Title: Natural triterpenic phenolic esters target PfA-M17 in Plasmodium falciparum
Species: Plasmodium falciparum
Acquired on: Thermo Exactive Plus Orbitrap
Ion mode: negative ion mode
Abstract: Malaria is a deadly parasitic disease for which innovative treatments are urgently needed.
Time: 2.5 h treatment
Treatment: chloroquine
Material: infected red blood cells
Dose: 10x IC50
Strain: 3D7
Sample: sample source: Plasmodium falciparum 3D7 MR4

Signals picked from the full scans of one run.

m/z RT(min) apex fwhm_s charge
581.487 19.04 7.2e5 4 -
373.310 19.04 7.1e5 5 -
593.487 19.04 4.6e5 6 -
595.503 19.04 3.6e5 4 -
362.253 19.04 3.4e5 6 -
375.284 19.04 3.1e5 4 -
294.170 19.05 2.3e6 7 1
273.169 19.05 6.8e5 6 -
457.399 19.05 5.3e5 9 -
251.212 19.05 3.9e5 4 -
342.208 19.05 3.9e5 4 -
402.248 19.05 3.8e5 14 -
341.195 19.06 1.6e6 5 1
541.456 19.06 1.4e6 4 1
380.206 19.07 1.3e6 5 1
310.165 19.07 7.3e5 6 -
607.503 19.07 6.0e5 4 -
313.219 19.07 5.2e5 16 -
395.326 19.07 5.0e5 6 -
303.191 19.07 4.3e5 7 -
309.254 19.07 3.8e5 4 -
314.185 19.07 3.5e5 4 -
575.404 19.07 3.1e5 3 -
483.342 19.08 9.3e5 4 1
455.311 19.08 9.2e5 8 -
315.179 19.08 6.7e5 6 -
568.393 19.08 5.2e5 16 -
625.367 19.08 4.2e5 6 -
371.261 19.08 3.5e5 9 -
487.373 19.08 3.4e5 13 -
510.341 19.08 3.4e5 4 -
541.347 19.09 9.7e5 4 1
608.388 19.09 9.4e5 10 1
436.305 19.09 9.2e5 5 1
549.388 19.09 9.0e5 6 1
457.326 19.09 7.6e5 6 -
521.357 19.09 7.6e5 7 1
550.384 19.09 5.3e5 7 -
535.373 19.09 4.6e5 7 -
384.310 19.09 4.5e5 8 -
513.425 19.09 4.0e5 6 -
339.227 19.10 2.5e6 6 1
275.185 19.10 7.4e5 7 -
330.183 19.10 5.3e5 5 -
579.508 19.10 3.3e5 3 -
412.268 19.11 2.7e6 6 1
385.305 19.11 2.2e6 6 1
471.342 19.11 1.2e6 6 1
382.258 19.11 1.1e6 6 -
408.310 19.11 7.7e5 4 -
451.352 19.11 7.6e5 16 1
665.435 19.11 5.6e5 6 -
521.393 19.11 4.8e5 4 -
279.170 19.11 4.1e5 6 -
537.388 19.12 1.4e6 6 1
399.248 19.12 1.2e6 7 1
353.279 19.12 9.3e5 7 -
611.388 19.12 7.2e5 6 -
262.180 19.12 6.0e5 16 -
513.388 19.12 5.9e5 7 -
385.233 19.12 5.5e5 20 -
526.456 19.12 4.6e5 6 -
495.378 19.12 4.2e5 7 -
636.419 19.12 3.6e5 12 -
381.310 19.12 3.5e5 7 -
353.207 19.12 3.5e5 7 -
302.188 19.12 3.1e5 3 -
559.393 19.13 2.4e6 4 1
629.399 19.13 1.8e6 5 1
509.393 19.13 1.3e6 4 1
523.373 19.13 1.0e6 16 1
354.263 19.13 1.0e6 5 -
513.352 19.13 9.5e5 4 -
538.384 19.13 6.4e5 7 -
577.419 19.13 5.0e5 6 -
422.289 19.13 4.9e5 8 -
605.414 19.13 4.6e5 9 -
565.419 19.13 3.8e5 8 -
599.425 19.13 3.6e5 11 -
369.245 19.13 3.5e5 4 -
531.399 19.13 3.3e5 4 -
551.440 19.13 3.3e5 3 -
288.216 19.13 3.3e6 5 1
314.232 19.13 1.4e6 19 1
542.415 19.13 1.1e6 4 1
551.404 19.13 1.1e6 3 -
458.310 19.13 8.8e5 6 -
571.394 19.13 8.2e5 6 1
601.440 19.13 5.9e5 4 -
394.221 19.13 5.8e5 8 -
325.248 19.13 4.6e5 22 -
362.217 19.13 4.4e5 4 -
302.232 19.13 4.3e5 6 -
670.462 19.13 4.2e5 4 -
322.273 19.13 4.2e5 4 -
617.435 19.13 3.6e5 2 -
558.409 19.13 3.6e5 3 -
523.409 19.13 3.4e5 4 -
542.378 19.13 3.1e5 7 -
601.404 19.14 2.8e6 3 1
